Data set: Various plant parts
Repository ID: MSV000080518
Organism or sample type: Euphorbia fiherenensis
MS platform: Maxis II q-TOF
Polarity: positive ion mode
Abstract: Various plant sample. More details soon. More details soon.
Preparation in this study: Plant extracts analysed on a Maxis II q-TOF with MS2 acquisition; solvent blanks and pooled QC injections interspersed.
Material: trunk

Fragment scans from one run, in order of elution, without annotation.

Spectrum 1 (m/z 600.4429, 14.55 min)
161.060 [6]
179.068 [7]
207.064 [19]
225.075 [100]
226.078 [13]
243.084 [10]
264.121 [14]
265.126 [10]
281.137 [29]
282.135 [9]
299.147 [23]
337.200 [9]
411.273 [22]
412.274 [6]

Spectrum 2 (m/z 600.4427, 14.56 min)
207.063 [20]
225.075 [100]
226.078 [12]
243.084 [8]
264.121 [22]
265.125 [14]
281.137 [35]
282.135 [11]
299.147 [19]
337.198 [11]
338.194 [8]
411.271 [29]
412.276 [8]
523.398 [7]

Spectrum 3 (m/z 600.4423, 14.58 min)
207.064 [20]
225.075 [100]
226.077 [12]
243.085 [9]
264.122 [24]
265.125 [14]
281.137 [31]
282.136 [15]
299.147 [17]
337.200 [21]
338.199 [10]
411.273 [25]
412.278 [6]
523.400 [16]

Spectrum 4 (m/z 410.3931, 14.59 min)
95.086 [17]
109.101 [18]
123.119 [14]
149.130 [14]
155.106 [9]
173.116 [11]
191.177 [28]
203.180 [11]
205.195 [17]
217.195 [12]
375.361 [29]
376.364 [9]
393.371 [100]
394.378 [34]

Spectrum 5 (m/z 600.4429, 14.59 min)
207.064 [18]
225.075 [100]
226.078 [11]
243.085 [8]
264.122 [19]
265.125 [11]
281.137 [23]
282.136 [8]
299.148 [15]
337.200 [24]
338.197 [9]
411.272 [21]
467.335 [8]
523.397 [15]

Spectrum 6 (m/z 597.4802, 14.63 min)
192.138 [9]
225.075 [7]
262.106 [24]
263.108 [5]
264.122 [100]
265.125 [19]
280.117 [12]
281.128 [5]
282.132 [44]
283.138 [7]
336.178 [9]
337.195 [5]
338.194 [26]
339.197 [4]

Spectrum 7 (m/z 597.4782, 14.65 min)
192.137 [10]
262.106 [23]
263.108 [5]
264.122 [100]
265.125 [16]
280.117 [12]
281.120 [5]
282.132 [43]
283.135 [7]
336.180 [8]
337.190 [6]
338.194 [26]
339.197 [6]
448.304 [5]

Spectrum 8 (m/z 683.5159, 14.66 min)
191.178 [7]
288.123 [6]
290.136 [5]
306.133 [8]
308.148 [100]
309.152 [19]
326.161 [11]
364.209 [36]
365.217 [11]
382.222 [11]
420.270 [5]
494.349 [24]
495.349 [7]
606.476 [5]

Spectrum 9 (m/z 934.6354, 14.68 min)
415.175 [19]
471.237 [30]
527.300 [62]
528.303 [19]
581.238 [20]
637.302 [45]
638.304 [17]
693.365 [67]
694.366 [28]
731.418 [18]
749.427 [100]
750.429 [47]
805.488 [29]
934.640 [100]

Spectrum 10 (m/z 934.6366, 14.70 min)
415.175 [10]
471.238 [14]
527.301 [30]
528.304 [10]
581.239 [11]
637.302 [23]
693.365 [39]
694.368 [16]
731.416 [11]
749.428 [71]
750.431 [28]
805.489 [18]
806.492 [9]
934.644 [100]

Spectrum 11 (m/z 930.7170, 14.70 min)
259.168 [50]
471.235 [18]
527.300 [36]
637.300 [27]
693.365 [45]
714.639 [31]
732.650 [100]
733.654 [51]
749.427 [68]
750.662 [32]
751.661 [15]
805.490 [17]
894.702 [56]
895.704 [33]

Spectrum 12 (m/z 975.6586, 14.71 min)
124.086 [1]
179.030 [1]
205.121 [3]
259.166 [2]
261.182 [1]
459.177 [1]
466.425 [1]
515.232 [1]
662.314 [1]
681.298 [1]
718.358 [1]
749.420 [1]
775.409 [2]
975.666 [100]

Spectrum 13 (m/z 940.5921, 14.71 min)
528.303 [16]
529.305 [19]
530.310 [15]
639.307 [14]
640.313 [15]
695.371 [19]
696.373 [24]
751.428 [24]
752.435 [39]
753.443 [14]
808.498 [11]
937.651 [52]
938.649 [28]
940.598 [100]

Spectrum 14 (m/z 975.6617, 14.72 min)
205.123 [2]
219.173 [1]
259.170 [2]
459.180 [1]
471.245 [1]
527.304 [1]
693.369 [1]
749.427 [1]
775.435 [1]
794.673 [1]
814.676 [1]
973.691 [1]
975.665 [100]

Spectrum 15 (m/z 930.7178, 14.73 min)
259.168 [77]
471.238 [27]
527.301 [57]
581.239 [21]
637.301 [44]
693.365 [71]
714.640 [31]
732.650 [100]
733.654 [48]
749.426 [98]
750.660 [39]
805.489 [28]
894.703 [57]
895.707 [32]

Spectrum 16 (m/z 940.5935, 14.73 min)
528.304 [26]
529.306 [42]
530.310 [28]
639.312 [28]
640.309 [25]
695.370 [41]
696.372 [50]
751.433 [49]
752.434 [70]
753.437 [29]
808.500 [25]
937.648 [100]
938.652 [54]
940.600 [78]

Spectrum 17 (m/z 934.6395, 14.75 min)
471.239 [12]
527.302 [37]
528.305 [9]
581.239 [10]
637.303 [33]
638.306 [9]
693.367 [68]
694.368 [18]
731.417 [12]
749.431 [100]
750.432 [38]
805.492 [26]
806.493 [10]
934.643 [57]

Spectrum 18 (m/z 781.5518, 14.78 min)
346.165 [38]
347.166 [8]
364.173 [47]
365.178 [10]
402.233 [6]
420.237 [100]
421.239 [26]
480.257 [8]
532.364 [17]
533.367 [7]
592.384 [16]
704.509 [7]
705.530 [6]
781.556 [10]

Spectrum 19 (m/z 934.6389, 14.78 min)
415.175 [10]
471.237 [16]
527.301 [37]
528.303 [11]
581.238 [12]
637.301 [28]
693.364 [46]
694.368 [18]
731.414 [12]
749.428 [69]
750.431 [32]
805.489 [24]
806.493 [11]
934.642 [100]

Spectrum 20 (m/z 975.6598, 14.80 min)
213.158 [5]
622.535 [18]
623.540 [6]
676.588 [9]
758.661 [13]
776.667 [11]
777.681 [5]
794.696 [8]
795.690 [5]
796.665 [8]
814.670 [61]
815.682 [13]
816.662 [5]
975.670 [100]

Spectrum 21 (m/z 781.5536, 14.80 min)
346.163 [44]
347.165 [9]
364.175 [47]
365.178 [10]
420.237 [100]
421.242 [25]
476.299 [5]
480.262 [10]
532.361 [18]
592.385 [14]
593.384 [6]
704.510 [6]
705.528 [6]
781.558 [11]

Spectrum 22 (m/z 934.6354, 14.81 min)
259.165 [12]
471.239 [25]
527.302 [44]
528.300 [14]
583.363 [11]
637.302 [29]
693.364 [44]
694.367 [18]
731.415 [12]
749.429 [85]
750.428 [36]
805.487 [24]
806.496 [15]
934.639 [100]

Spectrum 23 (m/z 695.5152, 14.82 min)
256.134 [4]
274.144 [4]
302.138 [8]
320.148 [100]
321.150 [17]
338.160 [9]
376.210 [37]
377.214 [9]
394.222 [38]
395.225 [7]
450.284 [3]
506.347 [38]
507.353 [10]
618.475 [8]

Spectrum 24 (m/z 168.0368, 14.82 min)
82.027 [14]
108.003 [10]
109.001 [29]
109.080 [10]
110.060 [20]
124.076 [18]
124.083 [35]
124.090 [25]
125.087 [58]
128.069 [12]
150.064 [10]
151.013 [100]
151.093 [18]
168.035 [52]

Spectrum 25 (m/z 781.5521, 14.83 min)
346.164 [55]
347.170 [12]
364.175 [60]
365.176 [12]
420.237 [100]
421.240 [27]
476.302 [11]
480.262 [8]
532.365 [21]
592.385 [22]
593.386 [7]
704.509 [14]
705.526 [11]
781.558 [14]

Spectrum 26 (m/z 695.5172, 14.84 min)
211.043 [5]
256.132 [3]
274.142 [4]
302.138 [7]
320.148 [100]
321.152 [18]
338.160 [8]
376.210 [32]
377.214 [5]
394.222 [34]
395.225 [7]
506.346 [32]
507.350 [9]
618.472 [7]

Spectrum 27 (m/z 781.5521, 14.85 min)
346.163 [58]
347.167 [10]
364.175 [54]
365.177 [12]
406.186 [7]
420.237 [100]
421.241 [20]
476.300 [8]
480.256 [11]
532.363 [20]
592.384 [22]
593.387 [10]
704.510 [11]
781.557 [15]

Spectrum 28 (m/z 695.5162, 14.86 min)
211.045 [3]
256.129 [4]
274.144 [4]
302.137 [8]
320.148 [100]
321.153 [20]
338.157 [8]
376.211 [28]
377.213 [8]
394.222 [35]
395.223 [9]
506.348 [29]
507.347 [10]
618.470 [7]

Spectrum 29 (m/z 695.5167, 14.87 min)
256.131 [4]
274.141 [5]
302.137 [6]
320.148 [100]
321.152 [19]
338.160 [8]
376.210 [26]
377.211 [7]
394.221 [28]
395.224 [8]
432.274 [3]
506.347 [25]
507.350 [8]
618.472 [4]

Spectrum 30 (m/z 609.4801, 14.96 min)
121.064 [5]
174.128 [6]
177.125 [4]
202.120 [4]
204.137 [35]
205.140 [6]
250.142 [4]
276.121 [100]
277.124 [17]
294.132 [42]
295.134 [7]
350.194 [62]
351.197 [15]
462.320 [5]

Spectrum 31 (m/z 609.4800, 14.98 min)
121.066 [5]
174.125 [6]
202.120 [3]
204.137 [32]
205.141 [5]
248.127 [3]
250.142 [5]
276.121 [100]
277.125 [17]
294.131 [41]
295.134 [8]
350.195 [52]
351.198 [12]
462.314 [4]

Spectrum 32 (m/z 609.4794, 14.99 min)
121.064 [5]
174.126 [5]
204.137 [30]
205.141 [5]
248.125 [3]
250.142 [5]
276.121 [100]
277.124 [17]
294.132 [44]
295.135 [9]
350.194 [48]
351.197 [10]
406.253 [3]
462.317 [4]

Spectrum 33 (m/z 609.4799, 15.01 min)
121.064 [6]
174.126 [6]
177.126 [3]
202.122 [4]
204.137 [35]
205.140 [5]
250.143 [3]
276.121 [100]
277.123 [16]
294.132 [38]
295.134 [7]
350.194 [39]
351.195 [9]
462.318 [3]

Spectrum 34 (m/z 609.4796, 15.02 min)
121.065 [5]
174.127 [6]
177.127 [4]
202.122 [5]
204.138 [37]
205.139 [4]
248.128 [3]
250.141 [5]
276.122 [100]
277.124 [18]
294.132 [39]
295.135 [8]
350.195 [43]
351.198 [10]

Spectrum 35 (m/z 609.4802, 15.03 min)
121.065 [5]
174.126 [4]
202.121 [3]
204.137 [33]
205.140 [5]
250.142 [5]
276.122 [100]
277.124 [16]
294.132 [45]
295.136 [8]
350.195 [46]
351.197 [9]
406.255 [4]
462.317 [4]

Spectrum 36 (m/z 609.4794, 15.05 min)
121.065 [5]
174.127 [5]
202.121 [4]
204.138 [34]
205.140 [5]
248.126 [4]
250.142 [4]
276.122 [100]
277.125 [17]
294.132 [44]
295.136 [8]
350.195 [38]
351.197 [8]
406.261 [4]

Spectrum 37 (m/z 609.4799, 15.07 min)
121.065 [4]
174.126 [6]
177.128 [3]
202.121 [4]
204.137 [34]
205.141 [5]
250.140 [4]
276.122 [100]
277.125 [16]
294.132 [47]
295.136 [8]
350.195 [38]
351.197 [9]
406.256 [4]

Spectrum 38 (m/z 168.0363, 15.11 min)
78.953 [8]
82.034 [10]
89.062 [15]
100.111 [10]
109.003 [10]
124.086 [14]
126.078 [13]
137.058 [8]
150.067 [18]
151.014 [85]
151.064 [8]
151.096 [12]
166.135 [9]
168.037 [100]

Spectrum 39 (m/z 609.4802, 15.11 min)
121.066 [6]
174.127 [5]
202.120 [3]
204.136 [36]
205.143 [5]
250.141 [5]
266.137 [3]
276.122 [100]
277.126 [18]
294.133 [50]
295.136 [9]
350.196 [43]
351.198 [9]
406.255 [4]

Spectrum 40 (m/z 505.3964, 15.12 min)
199.111 [31]
217.123 [71]
227.105 [31]
245.115 [58]
329.247 [71]
330.254 [18]
357.236 [19]
375.253 [72]
376.250 [18]
447.342 [18]
487.375 [100]
488.373 [29]
489.415 [33]
503.382 [19]

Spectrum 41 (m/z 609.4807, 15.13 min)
121.064 [5]
147.115 [3]
174.128 [7]
202.123 [3]
204.137 [34]
205.140 [6]
248.127 [3]
250.146 [4]
276.122 [100]
277.126 [18]
294.133 [45]
295.135 [6]
350.195 [41]
351.201 [10]

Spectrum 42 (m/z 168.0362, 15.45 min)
89.062 [13]
108.077 [7]
109.000 [11]
117.857 [7]
122.074 [8]
125.071 [10]
125.097 [8]
126.066 [12]
135.085 [5]
149.996 [11]
151.009 [100]
151.031 [8]
151.093 [10]
168.036 [48]

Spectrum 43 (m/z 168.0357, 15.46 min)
123.084 [9]
124.078 [10]
125.092 [30]
127.049 [18]
128.101 [9]
149.084 [8]
150.065 [37]
150.096 [14]
151.011 [100]
151.034 [9]
151.095 [14]
151.135 [7]
152.011 [8]
168.038 [27]

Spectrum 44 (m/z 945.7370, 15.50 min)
259.204 [9]
451.414 [18]
728.656 [31]
729.659 [17]
746.664 [100]
747.667 [55]
748.673 [15]
764.675 [44]
765.681 [22]
782.682 [19]
783.690 [9]
908.718 [56]
909.720 [34]
910.721 [10]

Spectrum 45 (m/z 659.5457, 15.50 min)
109.100 [16]
123.116 [8]
133.105 [9]
149.130 [14]
175.109 [21]
177.164 [9]
191.179 [37]
193.121 [44]
217.199 [8]
217.207 [9]
409.381 [100]
410.381 [18]
483.331 [9]
643.596 [11]

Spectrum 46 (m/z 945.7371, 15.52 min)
276.232 [7]
277.213 [7]
451.414 [9]
728.654 [29]
729.657 [13]
746.665 [100]
747.666 [56]
748.671 [12]
764.674 [36]
765.677 [17]
782.686 [8]
908.717 [51]
909.721 [35]
910.723 [10]

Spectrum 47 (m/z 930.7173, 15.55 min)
259.206 [5]
276.232 [5]
277.216 [7]
294.246 [4]
714.635 [15]
715.641 [8]
732.651 [100]
733.653 [51]
734.654 [9]
750.663 [9]
751.665 [4]
894.703 [55]
895.707 [29]
896.705 [8]

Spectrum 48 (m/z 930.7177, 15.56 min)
259.204 [3]
276.232 [5]
277.216 [3]
294.243 [4]
714.640 [16]
715.637 [8]
732.650 [100]
733.650 [47]
734.651 [8]
750.660 [6]
751.672 [3]
894.701 [61]
895.705 [29]
896.709 [8]

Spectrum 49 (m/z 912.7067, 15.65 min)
732.651 [6]
733.650 [3]
750.659 [100]
751.662 [52]
752.667 [11]
910.690 [2]
912.707 [9]

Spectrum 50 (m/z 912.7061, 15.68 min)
732.647 [6]
733.656 [2]
750.660 [100]
751.663 [48]
752.665 [10]
910.687 [3]
912.710 [9]

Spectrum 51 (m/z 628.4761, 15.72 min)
149.058 [12]
203.178 [13]
219.137 [15]
221.042 [13]
239.054 [100]
241.068 [27]
295.115 [52]
297.131 [21]
313.127 [41]
369.190 [21]
409.381 [33]
410.385 [12]
425.253 [16]
481.316 [18]

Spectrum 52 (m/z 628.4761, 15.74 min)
149.059 [17]
203.178 [18]
219.136 [19]
221.043 [24]
239.054 [100]
241.069 [59]
295.116 [61]
297.131 [52]
313.126 [44]
369.190 [36]
371.204 [24]
409.381 [40]
425.254 [13]
481.315 [18]

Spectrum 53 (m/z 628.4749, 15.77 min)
203.178 [23]
219.136 [20]
221.043 [22]
239.055 [100]
241.070 [92]
295.115 [59]
297.132 [62]
313.127 [43]
315.141 [19]
369.187 [38]
371.204 [35]
409.381 [53]
410.385 [21]
425.252 [21]

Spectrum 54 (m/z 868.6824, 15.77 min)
261.220 [2]
278.246 [2]
688.623 [19]
689.628 [9]
706.636 [100]
707.638 [44]
708.641 [9]
868.686 [9]

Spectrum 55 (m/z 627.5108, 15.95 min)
203.178 [41]
219.136 [40]
221.043 [76]
239.054 [69]
241.068 [85]
295.116 [46]
297.130 [54]
313.128 [26]
315.143 [26]
351.178 [28]
409.381 [100]
410.386 [28]
481.312 [33]
627.512 [26]

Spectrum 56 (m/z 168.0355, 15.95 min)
108.063 [15]
109.005 [24]
109.063 [11]
124.039 [11]
124.086 [18]
125.080 [25]
126.066 [9]
150.063 [12]
150.085 [11]
151.009 [92]
151.044 [7]
151.095 [38]
152.091 [6]
168.037 [100]

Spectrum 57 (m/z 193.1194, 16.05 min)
79.054 [6]
91.054 [10]
105.071 [32]
107.049 [13]
107.087 [14]
115.076 [7]
119.084 [10]
133.064 [100]
147.116 [81]
148.117 [11]
151.074 [6]
175.110 [96]
176.112 [10]
193.117 [17]

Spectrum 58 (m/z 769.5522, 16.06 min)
168.036 [47]
307.077 [34]
325.088 [47]
338.129 [28]
339.143 [41]
353.155 [10]
381.150 [100]
382.154 [10]
398.139 [12]
399.155 [11]
426.377 [10]
510.271 [10]
623.419 [12]
769.554 [65]

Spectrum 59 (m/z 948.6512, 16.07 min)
429.190 [26]
485.253 [36]
541.315 [66]
542.316 [19]
595.254 [23]
597.376 [17]
651.317 [39]
652.318 [14]
707.378 [53]
708.381 [19]
763.441 [46]
764.446 [23]
766.690 [13]
948.654 [100]

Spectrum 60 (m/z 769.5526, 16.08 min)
168.038 [17]
279.086 [9]
307.078 [36]
325.090 [47]
326.094 [9]
338.122 [10]
339.142 [33]
381.152 [100]
382.155 [13]
399.160 [14]
511.287 [16]
581.399 [9]
623.409 [18]
769.560 [30]

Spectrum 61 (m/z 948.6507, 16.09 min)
429.190 [18]
485.252 [33]
541.315 [58]
542.318 [15]
595.252 [18]
597.377 [12]
651.316 [31]
652.318 [12]
707.380 [44]
708.379 [19]
763.438 [49]
764.446 [20]
788.651 [10]
948.653 [100]

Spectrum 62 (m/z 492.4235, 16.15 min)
171.014 [3]
175.148 [6]
193.159 [5]
223.116 [3]
239.109 [3]
449.372 [11]
450.378 [6]
451.386 [3]
457.390 [4]
475.300 [7]
475.400 [100]
476.400 [47]
477.403 [9]
492.429 [3]

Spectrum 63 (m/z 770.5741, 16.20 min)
263.090 [10]
279.083 [9]
307.079 [49]
308.082 [8]
325.090 [100]
326.094 [17]
381.153 [72]
382.155 [14]
399.163 [18]
437.215 [10]
493.279 [7]
511.288 [20]
623.415 [18]
624.416 [7]

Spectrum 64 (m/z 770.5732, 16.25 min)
235.096 [6]
263.089 [12]
279.085 [10]
307.080 [60]
308.084 [11]
325.090 [100]
326.093 [17]
381.153 [85]
382.157 [16]
399.163 [16]
437.214 [9]
493.279 [10]
511.289 [18]
623.412 [21]

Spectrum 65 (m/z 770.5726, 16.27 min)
261.075 [6]
263.091 [11]
279.085 [10]
307.080 [53]
308.082 [8]
325.091 [100]
326.094 [19]
381.153 [79]
382.156 [14]
399.166 [8]
437.215 [11]
493.279 [7]
511.290 [17]
623.413 [17]

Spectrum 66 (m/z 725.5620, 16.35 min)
248.129 [4]
294.133 [100]
295.136 [17]
312.143 [20]
313.145 [3]
354.152 [4]
406.257 [4]
409.378 [3]
424.268 [9]
466.279 [4]
512.355 [4]
536.395 [13]
537.393 [3]
666.531 [7]

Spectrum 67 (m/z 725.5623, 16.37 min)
248.127 [4]
294.133 [100]
295.134 [18]
312.143 [21]
313.148 [3]
354.153 [6]
406.255 [5]
424.268 [8]
466.283 [5]
512.358 [5]
536.394 [9]
537.395 [4]
666.529 [9]
667.534 [4]

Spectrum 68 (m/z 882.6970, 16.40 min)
261.220 [3]
278.250 [3]
702.640 [17]
703.645 [7]
720.649 [100]
720.769 [2]
721.656 [44]
721.772 [3]
722.653 [8]
722.701 [2]
882.697 [11]

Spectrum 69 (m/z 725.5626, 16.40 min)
292.116 [4]
294.132 [100]
295.135 [14]
312.141 [13]
382.224 [5]
406.256 [5]
409.379 [6]
424.269 [8]
466.280 [5]
512.357 [12]
536.392 [8]
554.412 [5]
666.531 [16]
667.530 [6]

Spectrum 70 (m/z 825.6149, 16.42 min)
334.163 [28]
350.159 [10]
352.175 [100]
353.177 [19]
374.160 [15]
392.170 [10]
448.232 [22]
449.236 [7]
464.299 [31]
465.301 [9]
504.295 [8]
634.428 [9]
636.445 [10]
825.616 [8]

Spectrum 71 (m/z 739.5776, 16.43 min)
233.080 [6]
251.090 [99]
269.101 [100]
306.132 [23]
308.148 [82]
309.151 [14]
348.143 [9]
381.227 [43]
420.273 [7]
441.248 [9]
493.351 [10]
550.410 [18]
553.374 [17]
665.499 [6]

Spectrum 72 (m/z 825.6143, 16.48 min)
334.164 [39]
335.167 [6]
350.158 [9]
352.175 [100]
353.178 [19]
392.171 [5]
448.233 [8]
464.300 [32]
465.301 [9]
524.322 [7]
576.424 [7]
636.449 [10]
748.574 [5]
825.616 [12]

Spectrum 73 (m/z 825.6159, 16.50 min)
334.163 [34]
335.166 [6]
352.175 [100]
353.178 [18]
392.171 [5]
448.231 [5]
464.301 [32]
465.303 [8]
524.322 [7]
576.427 [7]
636.447 [12]
637.452 [6]
748.574 [6]
825.618 [10]

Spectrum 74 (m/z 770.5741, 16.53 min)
235.099 [8]
263.089 [8]
279.087 [10]
307.081 [46]
325.091 [100]
326.094 [16]
381.154 [63]
382.157 [15]
399.166 [10]
437.216 [11]
493.281 [7]
511.290 [18]
512.295 [7]
623.415 [20]

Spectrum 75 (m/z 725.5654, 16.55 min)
208.134 [4]
250.143 [54]
251.149 [11]
294.133 [100]
295.135 [17]
312.142 [36]
313.148 [5]
406.258 [12]
407.261 [4]
424.267 [18]
425.273 [3]
512.356 [7]
536.392 [17]
537.399 [6]

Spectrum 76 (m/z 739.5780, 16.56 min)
251.090 [13]
269.101 [92]
306.132 [16]
308.148 [100]
309.151 [21]
311.110 [7]
324.144 [8]
326.159 [38]
348.143 [18]
381.225 [18]
404.204 [15]
438.285 [30]
439.292 [8]
550.409 [23]

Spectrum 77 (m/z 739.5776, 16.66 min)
251.090 [17]
269.100 [47]
306.132 [7]
308.148 [100]
309.150 [18]
326.158 [29]
381.225 [22]
420.273 [6]
438.284 [28]
439.285 [7]
550.410 [18]
551.411 [7]
553.370 [7]
662.534 [5]

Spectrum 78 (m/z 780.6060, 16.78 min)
109.098 [5]
117.091 [7]
137.136 [5]
141.101 [7]
144.110 [12]
175.128 [5]
184.069 [5]
308.147 [9]
353.292 [9]
409.395 [8]
433.300 [5]
601.490 [12]
778.598 [9]
780.609 [100]

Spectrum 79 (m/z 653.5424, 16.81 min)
161.059 [4]
179.069 [5]
207.064 [13]
225.075 [100]
243.085 [39]
262.106 [6]
264.122 [38]
265.124 [5]
280.116 [7]
282.132 [23]
283.135 [3]
355.210 [31]
394.257 [5]
467.334 [16]

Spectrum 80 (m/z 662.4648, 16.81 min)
161.060 [2]
191.179 [7]
205.193 [4]
207.064 [4]
225.076 [22]
226.077 [7]
227.082 [3]
243.083 [2]
409.383 [10]
410.384 [3]
601.443 [4]
643.587 [3]
660.508 [3]
662.467 [100]

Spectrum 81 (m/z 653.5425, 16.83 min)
161.059 [4]
179.069 [5]
207.064 [13]
225.075 [100]
243.085 [38]
262.106 [10]
264.121 [24]
265.124 [3]
280.116 [12]
282.132 [15]
337.199 [3]
355.210 [30]
467.336 [18]
579.460 [3]

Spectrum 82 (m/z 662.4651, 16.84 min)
149.131 [3]
179.070 [3]
191.179 [6]
205.195 [4]
207.063 [3]
217.193 [3]
219.137 [3]
225.074 [23]
226.077 [5]
227.081 [3]
243.084 [3]
409.380 [10]
410.382 [4]
662.466 [100]

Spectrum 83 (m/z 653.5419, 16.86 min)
192.138 [6]
207.064 [9]
225.075 [100]
243.084 [37]
262.106 [17]
264.121 [80]
265.125 [14]
280.116 [20]
282.132 [55]
283.135 [8]
337.200 [7]
355.210 [36]
394.256 [11]
467.335 [25]

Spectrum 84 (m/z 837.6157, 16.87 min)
346.163 [44]
347.166 [9]
364.174 [100]
365.177 [21]
406.186 [5]
424.194 [4]
476.298 [38]
477.301 [11]
536.318 [8]
588.424 [8]
648.442 [12]
649.447 [5]
760.568 [6]
837.616 [13]

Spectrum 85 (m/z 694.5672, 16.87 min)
107.086 [18]
161.128 [18]
177.161 [22]
191.178 [37]
231.212 [17]
264.120 [42]
282.127 [32]
297.255 [20]
395.366 [100]
396.364 [44]
397.375 [28]
409.379 [89]
410.383 [60]
694.570 [69]

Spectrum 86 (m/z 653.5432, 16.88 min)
190.121 [5]
192.137 [10]
225.074 [43]
243.084 [9]
262.105 [6]
264.122 [100]
265.125 [19]
280.116 [6]
282.132 [75]
283.135 [12]
337.199 [14]
355.209 [10]
394.257 [16]
467.336 [11]

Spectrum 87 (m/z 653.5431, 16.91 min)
192.137 [9]
207.064 [7]
225.074 [70]
243.084 [13]
262.105 [5]
264.121 [100]
265.123 [16]
280.117 [7]
282.132 [67]
283.135 [12]
337.199 [22]
355.209 [16]
394.256 [14]
467.334 [16]

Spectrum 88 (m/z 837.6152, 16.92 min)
346.164 [67]
347.165 [12]
364.173 [100]
365.177 [22]
406.185 [10]
476.297 [49]
477.302 [14]
536.320 [15]
588.422 [7]
648.446 [17]
649.453 [8]
760.568 [8]
761.584 [6]
837.617 [13]

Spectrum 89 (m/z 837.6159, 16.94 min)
346.163 [81]
347.165 [17]
364.174 [100]
365.176 [18]
406.186 [17]
476.299 [53]
477.303 [16]
536.319 [21]
588.425 [8]
648.447 [27]
649.452 [12]
760.569 [9]
761.593 [12]
837.614 [18]

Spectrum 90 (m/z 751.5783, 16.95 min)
256.130 [3]
274.143 [3]
302.137 [7]
320.148 [100]
321.150 [19]
338.158 [37]
339.162 [7]
432.272 [4]
450.282 [33]
451.286 [8]
562.408 [16]
563.409 [5]
674.531 [5]
751.580 [3]

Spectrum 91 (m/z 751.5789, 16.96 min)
302.136 [5]
320.148 [100]
321.150 [19]
338.157 [38]
339.161 [7]
432.274 [5]
450.284 [37]
451.286 [9]
562.409 [20]
563.412 [7]
674.530 [6]
675.535 [4]
751.582 [5]
